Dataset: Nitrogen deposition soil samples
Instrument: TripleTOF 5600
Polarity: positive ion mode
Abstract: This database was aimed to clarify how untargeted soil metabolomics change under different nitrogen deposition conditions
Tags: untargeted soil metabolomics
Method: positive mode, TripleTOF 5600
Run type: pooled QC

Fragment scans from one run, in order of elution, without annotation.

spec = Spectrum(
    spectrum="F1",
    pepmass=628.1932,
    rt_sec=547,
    mz=[73.049, 207.032, 223.064, 267.000, 281.052, 341.017, 355.070, 371.100, 429.083, 445.121],
    height=[11, 11, 31, 35, 33, 26, 100, 75, 13, 19]
)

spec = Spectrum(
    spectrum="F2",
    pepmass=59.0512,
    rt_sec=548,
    mz=[41.039, 42.012, 43.021, 44.026, 59.049],
    height=[4, 5, 100, 5, 8]
)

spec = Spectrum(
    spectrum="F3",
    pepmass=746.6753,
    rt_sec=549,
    mz=[355.295, 384.330, 401.351, 665.597, 683.612, 683.634, 701.611, 711.510, 728.598, 746.676],
    height=[12, 23, 24, 100, 10, 8, 52, 6, 13, 16]
)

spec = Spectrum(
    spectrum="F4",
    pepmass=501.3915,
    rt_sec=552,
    mz=[173.127, 201.176, 219.140, 239.179, 255.208, 281.218, 377.320, 395.330, 423.322, 483.389],
    height=[18, 10, 35, 17, 18, 11, 100, 18, 76, 10]
)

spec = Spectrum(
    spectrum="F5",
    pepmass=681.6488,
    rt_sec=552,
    mz=[100.112, 364.354, 381.382, 645.623, 663.633, 681.644],
    height=[6, 10, 67, 100, 26, 35]
)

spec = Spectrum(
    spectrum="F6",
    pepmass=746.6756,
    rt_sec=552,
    mz=[384.324, 401.351, 665.593, 683.604, 701.615, 746.668],
    height=[35, 36, 100, 24, 49, 5]
)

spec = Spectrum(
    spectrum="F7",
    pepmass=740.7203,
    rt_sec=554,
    mz=[100.112, 364.360, 381.383, 645.627, 663.631, 681.649],
    height=[5, 17, 48, 100, 22, 67]
)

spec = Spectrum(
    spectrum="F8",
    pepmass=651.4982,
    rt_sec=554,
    mz=[86.097, 231.170, 344.245, 393.349, 421.339, 538.398, 615.434, 615.493, 616.472, 633.409],
    height=[22, 52, 52, 91, 100, 21, 22, 22, 22, 22]
)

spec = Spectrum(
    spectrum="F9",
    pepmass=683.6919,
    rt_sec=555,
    mz=[365.361, 366.361, 381.381, 382.386, 383.390, 384.325, 401.348, 645.616, 647.630, 665.634],
    height=[5, 5, 9, 19, 16, 10, 6, 5, 100, 30]
)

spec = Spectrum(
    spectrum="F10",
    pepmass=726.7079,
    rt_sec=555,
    mz=[364.358, 381.386, 645.628, 663.642, 681.652],
    height=[6, 22, 100, 22, 67]
)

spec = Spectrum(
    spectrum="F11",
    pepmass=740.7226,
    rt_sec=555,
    mz=[364.359, 381.383, 645.628, 663.634, 681.650, 726.619],
    height=[7, 27, 100, 26, 68, 4]
)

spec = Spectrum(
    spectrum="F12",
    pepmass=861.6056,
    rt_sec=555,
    mz=[240.154, 321.260, 381.389, 509.397, 598.429, 679.527, 697.539, 715.543, 715.581, 861.612],
    height=[9, 9, 19, 10, 50, 57, 21, 100, 12, 33]
)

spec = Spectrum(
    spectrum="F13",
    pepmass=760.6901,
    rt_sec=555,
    mz=[384.325, 401.355, 665.595, 683.607, 701.615, 739.567, 760.684],
    height=[35, 32, 100, 22, 53, 5, 11]
)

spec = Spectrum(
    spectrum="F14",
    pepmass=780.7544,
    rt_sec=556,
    mz=[364.355, 381.382, 387.338, 627.625, 645.628, 663.640, 681.643, 704.633, 745.534, 762.560],
    height=[11, 22, 6, 7, 99, 33, 100, 85, 7, 10]
)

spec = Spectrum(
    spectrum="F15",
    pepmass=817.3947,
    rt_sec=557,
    mz=[557.214, 646.617, 649.392, 682.652, 764.525, 767.326, 781.563, 799.534, 799.600, 817.386],
    height=[1, 2, 34, 2, 2, 2, 1, 2, 3, 100]
)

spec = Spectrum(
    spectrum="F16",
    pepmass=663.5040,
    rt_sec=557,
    mz=[284.295, 381.386, 645.615, 645.639],
    height=[100, 17, 20, 10]
)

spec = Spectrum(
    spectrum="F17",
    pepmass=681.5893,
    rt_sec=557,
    mz=[100.113, 364.358, 381.384, 645.626, 646.627, 663.638],
    height=[7, 15, 35, 100, 22, 34]
)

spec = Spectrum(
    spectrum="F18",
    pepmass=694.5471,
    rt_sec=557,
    mz=[100.113, 364.359, 381.384, 411.324, 645.591, 645.630, 677.534, 681.640],
    height=[8, 45, 100, 65, 7, 61, 8, 5]
)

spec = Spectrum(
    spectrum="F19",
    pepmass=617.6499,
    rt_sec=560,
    mz=[308.295, 332.290, 333.295, 334.296],
    height=[13, 43, 100, 75]
)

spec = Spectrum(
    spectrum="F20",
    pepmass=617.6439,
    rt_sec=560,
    mz=[83.088, 306.272, 307.281, 308.281, 310.312, 332.291, 333.296, 334.299, 581.494, 599.502],
    height=[7, 12, 15, 20, 13, 40, 100, 65, 8, 7]
)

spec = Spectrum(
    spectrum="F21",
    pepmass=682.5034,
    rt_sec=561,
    mz=[364.360, 365.364, 381.384, 382.387, 646.630, 664.640],
    height=[5, 5, 11, 24, 100, 21]
)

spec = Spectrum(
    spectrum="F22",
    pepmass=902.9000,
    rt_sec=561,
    mz=[284.296, 293.284, 310.311, 381.389, 382.389, 593.597, 619.588, 619.618, 619.647, 646.635],
    height=[45, 9, 100, 13, 16, 38, 9, 14, 7, 19]
)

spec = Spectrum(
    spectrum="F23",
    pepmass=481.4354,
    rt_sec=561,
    mz=[55.057, 67.053, 109.104, 111.113, 137.095, 155.107, 172.133],
    height=[11, 12, 52, 12, 22, 92, 100]
)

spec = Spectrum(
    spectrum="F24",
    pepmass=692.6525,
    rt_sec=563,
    mz=[95.088, 109.101, 275.272, 293.277, 310.309, 329.318, 347.331, 365.340, 383.351, 383.368],
    height=[6, 7, 11, 9, 100, 8, 23, 78, 13, 10]
)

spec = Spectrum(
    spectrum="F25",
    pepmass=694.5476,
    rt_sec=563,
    mz=[231.174, 310.312, 344.255, 411.338, 411.380, 419.362, 447.357, 564.414, 676.586, 677.512],
    height=[36, 23, 15, 20, 21, 23, 40, 17, 14, 100]
)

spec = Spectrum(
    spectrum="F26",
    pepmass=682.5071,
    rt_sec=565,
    mz=[245.186, 310.309, 365.359, 381.383, 382.385, 421.342, 552.438, 646.631, 664.642, 665.523],
    height=[11, 6, 6, 9, 24, 9, 6, 100, 29, 22]
)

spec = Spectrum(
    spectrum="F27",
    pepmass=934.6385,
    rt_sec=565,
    mz=[471.241, 527.301, 581.234, 637.302, 675.340, 693.360, 731.417, 749.421, 805.486, 934.638],
    height=[12, 24, 14, 18, 12, 18, 18, 39, 16, 100]
)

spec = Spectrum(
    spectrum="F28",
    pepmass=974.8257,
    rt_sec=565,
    mz=[227.174, 245.186, 358.269, 421.347, 439.360, 552.442, 665.453, 665.520],
    height=[5, 23, 5, 15, 7, 13, 5, 100]
)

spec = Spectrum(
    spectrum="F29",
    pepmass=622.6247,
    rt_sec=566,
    mz=[275.275, 276.277, 277.282, 293.284, 294.287, 295.290, 310.309, 311.314, 312.319, 313.322],
    height=[6, 11, 9, 9, 14, 13, 46, 87, 100, 46]
)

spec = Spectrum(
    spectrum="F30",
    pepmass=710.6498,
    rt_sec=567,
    mz=[245.189, 310.316, 383.332, 401.340, 674.571, 675.500, 692.533, 692.593, 693.521, 693.552],
    height=[6, 10, 12, 100, 5, 5, 8, 7, 5, 7]
)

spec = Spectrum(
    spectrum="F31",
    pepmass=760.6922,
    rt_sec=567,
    mz=[310.311, 355.307, 384.326, 401.354, 433.401, 451.403, 665.594, 683.616, 701.621, 724.602],
    height=[5, 6, 28, 28, 11, 5, 100, 21, 35, 7]
)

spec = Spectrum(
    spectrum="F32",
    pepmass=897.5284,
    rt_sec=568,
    mz=[427.347, 427.372, 681.484, 717.483, 826.481, 844.462, 862.478, 862.511, 862.580, 897.535],
    height=[14, 11, 26, 14, 9, 12, 100, 25, 13, 29]
)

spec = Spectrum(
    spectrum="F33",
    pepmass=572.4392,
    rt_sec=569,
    mz=[87.041, 89.061, 107.085, 145.064, 501.464, 537.377, 554.470, 554.501, 555.421, 572.447],
    height=[26, 56, 22, 25, 31, 65, 25, 82, 49, 100]
)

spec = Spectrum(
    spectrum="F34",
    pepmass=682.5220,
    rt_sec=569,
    mz=[100.113, 364.360, 365.359, 381.382, 382.387, 646.630, 664.640, 665.511],
    height=[5, 5, 5, 11, 28, 100, 27, 12]
)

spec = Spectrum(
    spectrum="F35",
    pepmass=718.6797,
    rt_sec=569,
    mz=[355.301, 384.326, 401.352, 665.596, 683.604, 701.618],
    height=[6, 44, 37, 100, 25, 52]
)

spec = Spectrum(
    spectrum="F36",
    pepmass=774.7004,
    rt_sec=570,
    mz=[384.326, 401.349, 412.355, 429.374, 429.398, 665.621, 693.625, 711.633, 729.653, 739.564],
    height=[29, 17, 43, 13, 16, 9, 100, 10, 23, 23]
)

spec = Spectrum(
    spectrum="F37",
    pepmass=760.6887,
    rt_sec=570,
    mz=[355.304, 384.326, 401.353, 665.594, 683.576, 683.606, 683.630, 701.604, 701.645, 725.542],
    height=[5, 32, 29, 100, 6, 6, 5, 48, 15, 4]
)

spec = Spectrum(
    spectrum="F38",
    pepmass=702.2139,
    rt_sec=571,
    mz=[341.017, 355.070, 384.327, 385.330, 401.351, 402.356, 429.088, 665.595, 666.598, 684.609],
    height=[5, 10, 18, 42, 12, 26, 7, 9, 100, 17]
)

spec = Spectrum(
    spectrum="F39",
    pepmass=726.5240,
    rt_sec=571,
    mz=[364.355, 367.369, 381.384, 645.623, 663.647, 681.645, 690.612, 691.564, 708.582, 726.526],
    height=[11, 6, 24, 100, 17, 55, 8, 6, 14, 28]
)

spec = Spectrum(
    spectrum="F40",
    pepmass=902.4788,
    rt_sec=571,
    mz=[315.114, 460.334, 515.274, 540.261, 687.327, 726.595, 867.665, 870.425, 870.459, 902.478],
    height=[10, 46, 7, 100, 34, 8, 8, 8, 28, 50]
)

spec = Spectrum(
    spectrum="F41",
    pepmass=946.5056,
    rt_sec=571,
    mz=[460.334, 540.261, 572.278, 687.373, 703.320, 735.345, 893.611, 914.473, 928.698, 946.503],
    height=[52, 100, 26, 13, 13, 19, 12, 39, 12, 23]
)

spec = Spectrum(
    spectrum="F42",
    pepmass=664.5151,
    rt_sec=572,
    mz=[291.185, 293.213, 337.281, 367.226, 367.246, 629.480, 646.606, 646.629, 647.476, 664.524],
    height=[20, 27, 26, 11, 30, 100, 26, 23, 26, 36]
)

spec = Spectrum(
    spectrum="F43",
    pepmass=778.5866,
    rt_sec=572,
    mz=[149.098, 293.223, 481.433, 725.566, 760.619, 778.578],
    height=[25, 35, 15, 100, 74, 47]
)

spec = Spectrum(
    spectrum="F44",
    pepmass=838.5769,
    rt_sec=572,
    mz=[313.274, 339.292, 539.319, 577.527, 578.563, 658.578, 676.595, 679.499, 803.534, 803.620],
    height=[55, 44, 21, 100, 36, 15, 31, 23, 25, 17]
)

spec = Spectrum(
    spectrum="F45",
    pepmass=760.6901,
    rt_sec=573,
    mz=[384.326, 401.353, 665.599, 665.651, 683.604, 701.612, 760.693],
    height=[26, 35, 100, 6, 26, 70, 15]
)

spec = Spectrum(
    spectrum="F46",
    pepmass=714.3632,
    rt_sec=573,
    mz=[145.071, 163.078, 411.319, 433.179, 661.473, 679.552, 696.553, 696.596, 696.607, 714.369],
    height=[33, 59, 44, 34, 56, 28, 29, 72, 100, 58]
)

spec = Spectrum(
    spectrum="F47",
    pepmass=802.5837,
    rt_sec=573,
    mz=[102.129, 219.173, 220.179, 749.524, 749.596, 767.535, 767.620, 785.536, 785.556, 802.592],
    height=[10, 100, 40, 13, 11, 6, 6, 21, 12, 24]
)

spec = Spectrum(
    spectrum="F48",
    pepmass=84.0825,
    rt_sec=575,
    mz=[41.042, 42.036, 43.056],
    height=[25, 100, 10]
)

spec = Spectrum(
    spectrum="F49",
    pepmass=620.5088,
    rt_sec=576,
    mz=[73.028, 95.089, 97.099, 391.396, 401.379, 493.423, 511.442, 585.466, 585.497, 620.502],
    height=[8, 12, 10, 8, 9, 38, 40, 100, 16, 22]
)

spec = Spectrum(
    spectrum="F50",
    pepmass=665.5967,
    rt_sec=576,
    mz=[366.383, 381.386, 383.400, 384.325, 401.353, 630.466, 630.499, 647.518, 647.644, 665.605],
    height=[12, 30, 27, 44, 36, 10, 17, 19, 100, 31]
)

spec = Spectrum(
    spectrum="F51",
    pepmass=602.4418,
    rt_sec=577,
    mz=[60.084, 69.068, 81.071, 133.087, 377.345, 567.420, 584.517, 602.433],
    height=[69, 26, 9, 61, 41, 100, 76, 52]
)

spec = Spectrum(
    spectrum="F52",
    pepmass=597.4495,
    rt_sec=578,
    mz=[231.205, 283.258, 284.237, 311.288, 313.323, 423.365, 485.239, 561.473, 562.458, 579.479],
    height=[8, 12, 19, 12, 7, 100, 12, 10, 13, 30]
)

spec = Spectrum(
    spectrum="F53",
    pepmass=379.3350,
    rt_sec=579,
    mz=[81.068, 109.100, 123.113, 133.093, 145.101, 159.113, 185.131, 199.159, 211.147, 379.332],
    height=[15, 37, 23, 10, 11, 7, 16, 8, 21, 100]
)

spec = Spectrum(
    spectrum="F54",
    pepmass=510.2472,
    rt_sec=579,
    mz=[81.071, 105.073, 107.048, 119.050, 133.065, 145.066, 163.073, 171.078, 177.087, 225.121],
    height=[27, 46, 70, 28, 75, 55, 100, 26, 40, 27]
)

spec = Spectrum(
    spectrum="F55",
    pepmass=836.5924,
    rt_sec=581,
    mz=[384.330, 401.350, 411.357, 422.397, 665.612, 701.627, 801.511, 801.534, 801.572, 818.622],
    height=[100, 37, 42, 34, 64, 87, 35, 87, 99, 82]
)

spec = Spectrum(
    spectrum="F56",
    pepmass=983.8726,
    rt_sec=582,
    mz=[384.325, 384.338, 401.353, 665.595, 665.646, 683.615, 930.737, 965.801, 965.854, 983.874],
    height=[10, 7, 31, 100, 6, 8, 14, 6, 19, 83]
)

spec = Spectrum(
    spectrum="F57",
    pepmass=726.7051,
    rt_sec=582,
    mz=[364.364, 381.384, 645.627, 663.637, 663.656, 681.644, 681.676, 691.500, 708.614, 709.555],
    height=[9, 18, 100, 18, 10, 50, 17, 6, 23, 8]
)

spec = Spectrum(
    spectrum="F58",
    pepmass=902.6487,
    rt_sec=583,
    mz=[125.099, 143.106, 157.122, 267.195, 299.222, 441.321, 583.400, 867.619, 885.630, 902.652],
    height=[29, 26, 32, 75, 27, 29, 31, 30, 66, 100]
)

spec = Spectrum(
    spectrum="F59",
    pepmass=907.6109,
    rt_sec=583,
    mz=[449.297, 467.282, 609.400, 747.474, 872.599, 872.661, 889.589, 889.640, 907.620],
    height=[2, 8, 6, 17, 7, 7, 5, 9, 100]
)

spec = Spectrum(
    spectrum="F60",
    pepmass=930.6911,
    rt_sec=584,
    mz=[125.094, 159.120, 267.201, 469.362, 647.645, 841.636, 907.628, 907.685, 930.684],
    height=[6, 4, 11, 4, 18, 15, 31, 10, 100]
)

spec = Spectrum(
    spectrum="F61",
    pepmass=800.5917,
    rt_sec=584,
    mz=[184.072, 401.358, 461.329, 665.604, 701.595, 715.517, 733.518, 765.513, 782.544, 800.588],
    height=[11, 13, 25, 61, 14, 17, 19, 10, 16, 100]
)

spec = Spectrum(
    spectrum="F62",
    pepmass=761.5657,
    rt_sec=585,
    mz=[384.324, 385.325, 402.354, 665.585, 666.591, 666.634, 684.610, 702.606, 702.635, 761.570],
    height=[13, 28, 23, 9, 100, 14, 31, 68, 14, 32]
)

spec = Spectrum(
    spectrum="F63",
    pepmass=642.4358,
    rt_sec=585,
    mz=[105.070, 313.274, 385.296, 519.311, 579.498, 589.482, 607.497, 624.552, 625.404, 642.432],
    height=[100, 16, 15, 7, 11, 23, 11, 7, 87, 20]
)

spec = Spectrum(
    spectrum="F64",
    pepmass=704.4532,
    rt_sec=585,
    mz=[80.052, 355.300, 384.326, 386.331, 401.346, 401.364, 625.408, 665.600, 668.594, 668.618],
    height=[26, 26, 100, 28, 37, 19, 37, 43, 68, 40]
)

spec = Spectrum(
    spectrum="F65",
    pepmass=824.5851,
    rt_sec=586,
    mz=[429.287, 486.357, 487.364, 491.354, 563.549, 771.526, 789.531, 789.562, 789.619, 824.584],
    height=[7, 8, 10, 19, 8, 17, 42, 100, 7, 59]
)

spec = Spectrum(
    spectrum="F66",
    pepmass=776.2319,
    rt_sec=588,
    mz=[267.001, 281.053, 297.077, 341.019, 355.070, 371.102, 429.091, 429.374, 445.127, 503.111],
    height=[19, 54, 19, 43, 100, 75, 34, 48, 41, 31]
)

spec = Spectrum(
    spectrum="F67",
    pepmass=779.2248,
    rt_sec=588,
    mz=[281.052, 341.014, 355.070, 356.070, 357.072, 358.070, 371.106, 372.103, 430.089, 779.216],
    height=[64, 50, 100, 86, 57, 46, 58, 72, 45, 46]
)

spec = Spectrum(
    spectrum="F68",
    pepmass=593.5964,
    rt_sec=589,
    mz=[93.072, 247.241, 256.265, 282.282, 312.328, 338.346, 575.492],
    height=[4, 7, 20, 44, 100, 11, 5]
)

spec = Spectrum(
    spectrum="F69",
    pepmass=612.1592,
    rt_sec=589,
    mz=[207.032, 221.080, 223.060, 266.999, 267.993, 281.048, 299.065, 355.069, 371.101, 576.529],
    height=[24, 15, 22, 44, 22, 41, 15, 100, 18, 21]
)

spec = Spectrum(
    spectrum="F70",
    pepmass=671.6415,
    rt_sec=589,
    mz=[334.303, 360.324],
    height=[9, 100]
)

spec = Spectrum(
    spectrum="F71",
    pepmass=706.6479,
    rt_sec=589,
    mz=[97.102, 121.064, 173.092, 231.168, 360.322, 395.172, 395.191, 395.325, 395.348, 688.617],
    height=[5, 7, 9, 6, 5, 9, 9, 100, 9, 8]
)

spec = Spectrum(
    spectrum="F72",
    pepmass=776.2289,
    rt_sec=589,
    mz=[223.064, 267.001, 281.055, 341.017, 355.069, 371.103, 429.088, 445.119, 503.102, 776.224],
    height=[19, 19, 57, 58, 100, 87, 48, 34, 28, 33]
)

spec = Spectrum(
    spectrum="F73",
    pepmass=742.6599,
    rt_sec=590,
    mz=[289.288, 312.331, 413.340, 429.371, 430.377, 431.347, 431.378, 707.579, 707.632, 725.619],
    height=[17, 21, 32, 41, 100, 16, 78, 19, 79, 67]
)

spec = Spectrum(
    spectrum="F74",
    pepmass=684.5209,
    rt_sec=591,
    mz=[312.325, 382.388, 384.321, 385.324, 401.352, 646.635, 648.635, 649.500, 666.600, 684.514],
    height=[45, 17, 21, 39, 18, 23, 100, 21, 76, 27]
)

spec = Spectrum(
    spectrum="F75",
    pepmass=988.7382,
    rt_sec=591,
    mz=[313.238, 580.476, 725.598, 873.674, 891.679, 891.715, 917.685, 933.519, 935.669, 988.745],
    height=[30, 38, 74, 47, 89, 38, 35, 49, 49, 100]
)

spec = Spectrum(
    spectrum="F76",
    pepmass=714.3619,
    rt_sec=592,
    mz=[163.074, 245.185, 421.388, 449.379, 534.483, 552.498, 678.589, 678.631, 696.608, 714.359],
    height=[48, 59, 100, 90, 48, 57, 51, 73, 87, 68]
)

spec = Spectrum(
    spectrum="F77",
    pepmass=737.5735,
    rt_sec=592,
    mz=[86.098, 199.178, 245.181, 476.385, 493.420, 494.411, 589.487, 701.617, 720.569, 720.619],
    height=[20, 13, 9, 16, 8, 13, 17, 19, 100, 10]
)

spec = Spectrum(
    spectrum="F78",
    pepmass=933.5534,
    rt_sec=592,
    mz=[85.065, 121.098, 185.133, 339.361, 596.563, 653.319, 915.643, 933.553],
    height=[1, 1, 1, 1, 3, 2, 2, 100]
)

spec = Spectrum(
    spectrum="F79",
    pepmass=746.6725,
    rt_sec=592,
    mz=[355.300, 384.325, 401.351, 665.595, 683.604, 693.620, 693.646, 701.615, 729.661, 746.669],
    height=[10, 72, 38, 100, 24, 5, 5, 51, 7, 6]
)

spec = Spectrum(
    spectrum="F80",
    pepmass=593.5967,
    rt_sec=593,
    mz=[95.082, 256.273, 256.281, 282.278, 282.297, 312.328, 338.343, 396.381, 557.518, 576.488],
    height=[14, 40, 24, 46, 17, 100, 9, 98, 35, 47]
)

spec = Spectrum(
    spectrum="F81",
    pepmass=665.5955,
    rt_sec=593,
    mz=[293.215, 364.352, 366.376, 381.384, 383.399, 384.328, 401.349, 631.483, 647.638, 665.588],
    height=[4, 7, 5, 22, 23, 21, 12, 9, 100, 42]
)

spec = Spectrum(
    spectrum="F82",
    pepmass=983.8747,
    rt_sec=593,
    mz=[384.325, 401.354, 665.591, 683.590, 683.630, 947.823, 965.812, 965.848, 965.888, 983.875],
    height=[12, 9, 75, 10, 3, 4, 4, 15, 11, 100]
)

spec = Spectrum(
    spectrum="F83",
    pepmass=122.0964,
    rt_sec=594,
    mz=[53.042, 77.040, 78.036, 79.055, 81.072, 91.056, 106.066, 107.074, 120.082, 122.097],
    height=[5, 31, 4, 30, 6, 3, 28, 17, 11, 100]
)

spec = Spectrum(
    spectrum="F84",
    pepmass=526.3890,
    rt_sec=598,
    mz=[71.084, 80.051, 81.072, 97.099, 111.116, 136.110, 139.115, 490.489, 491.446],
    height=[7, 100, 9, 15, 8, 7, 5, 35, 74]
)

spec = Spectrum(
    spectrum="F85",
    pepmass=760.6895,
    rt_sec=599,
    mz=[384.324, 401.352, 665.596, 683.586, 683.612, 701.618],
    height=[49, 25, 100, 4, 16, 36]
)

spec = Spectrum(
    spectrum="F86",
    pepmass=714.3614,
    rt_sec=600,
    mz=[163.076, 282.283, 413.354, 660.589, 660.649, 678.592, 678.645, 696.613, 696.653, 697.513],
    height=[26, 21, 18, 75, 23, 73, 29, 100, 53, 29]
)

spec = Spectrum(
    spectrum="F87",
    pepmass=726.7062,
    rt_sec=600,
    mz=[364.359, 381.384, 439.349, 645.598, 645.630, 663.617, 663.644, 681.646, 690.578, 709.601],
    height=[12, 35, 7, 18, 100, 12, 13, 93, 14, 13]
)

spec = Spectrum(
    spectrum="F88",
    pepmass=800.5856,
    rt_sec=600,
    mz=[384.326, 392.387, 401.350, 407.272, 447.313, 665.595, 683.604, 701.621, 747.543, 765.537],
    height=[49, 50, 40, 34, 56, 100, 28, 67, 85, 60]
)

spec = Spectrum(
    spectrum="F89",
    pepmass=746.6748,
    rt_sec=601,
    mz=[355.303, 384.328, 401.351, 429.385, 665.596, 683.607, 701.614, 729.667],
    height=[5, 36, 33, 5, 100, 26, 56, 4]
)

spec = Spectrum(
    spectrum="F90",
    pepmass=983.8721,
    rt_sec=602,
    mz=[355.302, 384.329, 401.347, 665.592, 667.606, 947.822, 947.883, 965.828, 965.874, 983.868],
    height=[4, 10, 26, 84, 6, 7, 7, 5, 13, 100]
)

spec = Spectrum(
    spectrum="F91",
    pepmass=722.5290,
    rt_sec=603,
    mz=[393.308, 551.325, 625.476, 677.442, 704.554, 705.472, 705.531, 717.525, 717.580, 722.526],
    height=[18, 16, 100, 48, 43, 24, 18, 31, 18, 71]
)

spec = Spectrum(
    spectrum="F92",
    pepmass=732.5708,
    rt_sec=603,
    mz=[401.347, 534.495, 552.503, 665.595, 669.615, 678.584, 697.518, 701.605, 715.576, 732.568],
    height=[13, 12, 24, 44, 14, 13, 18, 22, 13, 100]
)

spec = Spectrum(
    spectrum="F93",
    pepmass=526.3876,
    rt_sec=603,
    mz=[80.051, 83.090, 97.104, 121.099, 133.101, 149.020, 473.466],
    height=[100, 11, 8, 6, 4, 7, 21]
)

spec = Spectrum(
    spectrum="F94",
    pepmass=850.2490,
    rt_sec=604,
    mz=[223.070, 266.999, 281.052, 297.083, 341.020, 355.069, 371.102, 429.090, 445.118, 815.226],
    height=[9, 18, 30, 11, 28, 100, 66, 29, 27, 16]
)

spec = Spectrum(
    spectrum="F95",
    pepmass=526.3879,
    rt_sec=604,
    mz=[60.081, 80.051, 102.131, 149.019, 163.073, 473.444],
    height=[4, 100, 5, 7, 10, 53]
)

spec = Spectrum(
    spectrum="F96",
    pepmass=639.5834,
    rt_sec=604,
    mz=[105.070, 358.311, 375.335, 383.393, 384.325, 401.351, 621.469, 621.585, 621.618, 639.582],
    height=[18, 100, 19, 18, 58, 19, 26, 25, 86, 99]
)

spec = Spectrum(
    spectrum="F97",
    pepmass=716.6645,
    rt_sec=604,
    mz=[358.312, 375.338, 384.326, 401.353, 639.585, 657.595, 663.573, 680.606, 699.598, 716.664],
    height=[21, 14, 18, 15, 100, 33, 8, 4, 4, 12]
)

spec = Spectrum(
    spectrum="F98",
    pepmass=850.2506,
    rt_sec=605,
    mz=[266.999, 281.053, 341.021, 355.070, 371.101, 429.089, 445.120, 503.107, 815.220, 850.245],
    height=[15, 28, 26, 100, 55, 35, 31, 14, 14, 45]
)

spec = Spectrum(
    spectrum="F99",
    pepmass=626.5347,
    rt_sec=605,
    mz=[311.252, 313.279, 337.268, 339.284, 573.480, 585.408, 591.477, 591.503, 608.555, 626.543],
    height=[42, 8, 40, 11, 100, 19, 22, 40, 29, 10]
)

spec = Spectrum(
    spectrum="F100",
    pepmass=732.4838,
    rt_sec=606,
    mz=[80.050, 105.073, 401.352, 570.497, 653.448, 665.582, 665.609, 683.619, 701.585, 732.478],
    height=[76, 35, 62, 44, 100, 33, 63, 55, 38, 27]
)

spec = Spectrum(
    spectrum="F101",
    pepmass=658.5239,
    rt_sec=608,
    mz=[105.070, 358.311, 359.313, 375.330, 376.338, 384.324, 385.329, 402.349, 497.373, 640.583],
    height=[10, 22, 34, 12, 11, 13, 19, 13, 9, 100]
)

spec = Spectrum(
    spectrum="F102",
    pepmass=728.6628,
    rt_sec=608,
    mz=[355.302, 384.326, 401.350, 647.649, 665.594, 683.605, 728.668],
    height=[9, 52, 30, 6, 100, 36, 7]
)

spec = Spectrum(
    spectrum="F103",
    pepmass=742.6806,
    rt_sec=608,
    mz=[355.304, 384.328, 401.357, 544.503, 647.654, 665.554, 665.596, 683.603, 683.661, 724.519],
    height=[7, 38, 29, 7, 6, 19, 100, 46, 10, 8]
)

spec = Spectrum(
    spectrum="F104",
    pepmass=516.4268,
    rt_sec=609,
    mz=[57.075, 127.117, 136.110, 327.248, 355.282],
    height=[6, 26, 5, 66, 100]
)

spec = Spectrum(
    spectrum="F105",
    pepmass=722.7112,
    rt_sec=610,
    mz=[100.114, 381.383, 645.584, 645.627, 663.624, 663.645, 663.672, 704.548, 705.531, 705.646],
    height=[21, 29, 35, 63, 50, 87, 33, 20, 100, 34]
)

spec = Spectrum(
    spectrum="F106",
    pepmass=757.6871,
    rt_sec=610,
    mz=[281.051, 341.027, 411.360, 411.383, 640.589, 684.679, 721.648, 722.560, 723.606, 757.681],
    height=[17, 21, 33, 15, 47, 22, 42, 96, 100, 65]
)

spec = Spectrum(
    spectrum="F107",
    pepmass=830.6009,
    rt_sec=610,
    mz=[130.127, 184.073, 241.218, 397.336, 427.303, 434.368, 462.346, 613.386, 795.665, 830.591],
    height=[5, 21, 49, 6, 43, 8, 5, 15, 8, 100]
)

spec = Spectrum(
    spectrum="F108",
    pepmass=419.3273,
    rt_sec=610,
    mz=[46.069, 71.088, 111.044, 122.069, 149.023, 153.056, 201.112, 276.227, 401.323, 402.227],
    height=[38, 28, 29, 22, 44, 100, 28, 20, 24, 32]
)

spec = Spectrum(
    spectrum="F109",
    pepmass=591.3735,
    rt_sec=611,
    mz=[116.969, 195.037, 261.224, 313.276, 396.379, 556.433, 573.494, 573.535, 574.285, 574.307],
    height=[14, 100, 8, 10, 5, 4, 24, 8, 11, 7]
)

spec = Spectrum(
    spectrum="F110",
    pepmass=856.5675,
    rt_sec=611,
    mz=[179.144, 579.519, 579.541, 658.566, 676.580, 740.595, 803.564, 803.637, 821.633, 856.556],
    height=[4, 6, 7, 6, 8, 4, 25, 16, 7, 100]
)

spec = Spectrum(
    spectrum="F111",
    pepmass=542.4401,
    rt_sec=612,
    mz=[81.067, 95.083, 140.073, 158.081, 176.096, 287.265, 524.423, 525.406, 525.483, 542.441],
    height=[5, 4, 4, 10, 4, 4, 10, 5, 6, 100]
)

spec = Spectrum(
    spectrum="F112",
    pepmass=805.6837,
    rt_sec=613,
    mz=[83.086, 121.065, 135.081, 161.094, 203.152, 219.165, 269.192, 397.345, 409.347, 770.542],
    height=[13, 26, 12, 6, 6, 7, 8, 96, 100, 6]
)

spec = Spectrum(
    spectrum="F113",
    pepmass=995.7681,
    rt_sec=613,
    mz=[311.294, 419.333, 599.426],
    height=[4, 7, 100]
)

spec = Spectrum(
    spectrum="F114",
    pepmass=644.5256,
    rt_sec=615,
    mz=[165.092, 181.122, 217.125, 411.355, 427.346, 427.373, 429.374, 609.483, 626.514, 644.524],
    height=[69, 16, 5, 5, 6, 6, 24, 100, 7, 20]
)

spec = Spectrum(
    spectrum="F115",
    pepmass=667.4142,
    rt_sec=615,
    mz=[384.327, 386.331, 402.346, 403.375, 526.484, 599.385, 599.420, 621.398, 649.636, 649.684],
    height=[14, 14, 7, 15, 6, 10, 100, 35, 33, 5]
)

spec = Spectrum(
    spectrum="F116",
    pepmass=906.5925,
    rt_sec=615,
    mz=[311.253, 457.289, 623.431, 673.456, 789.484, 789.505, 789.533, 839.499, 839.533, 906.597],
    height=[5, 9, 29, 5, 15, 10, 9, 6, 8, 100]
)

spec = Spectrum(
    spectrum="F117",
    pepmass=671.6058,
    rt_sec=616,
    mz=[372.322, 372.335, 384.324, 389.354, 401.353, 581.542, 599.541, 635.589, 653.592, 671.606],
    height=[20, 8, 17, 12, 13, 6, 8, 9, 100, 21]
)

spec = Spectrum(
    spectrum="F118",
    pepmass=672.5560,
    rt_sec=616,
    mz=[165.091, 372.329, 373.328, 384.328, 385.332, 609.478, 618.575, 636.583, 654.593, 672.561],
    height=[24, 25, 19, 14, 21, 31, 20, 33, 100, 19]
)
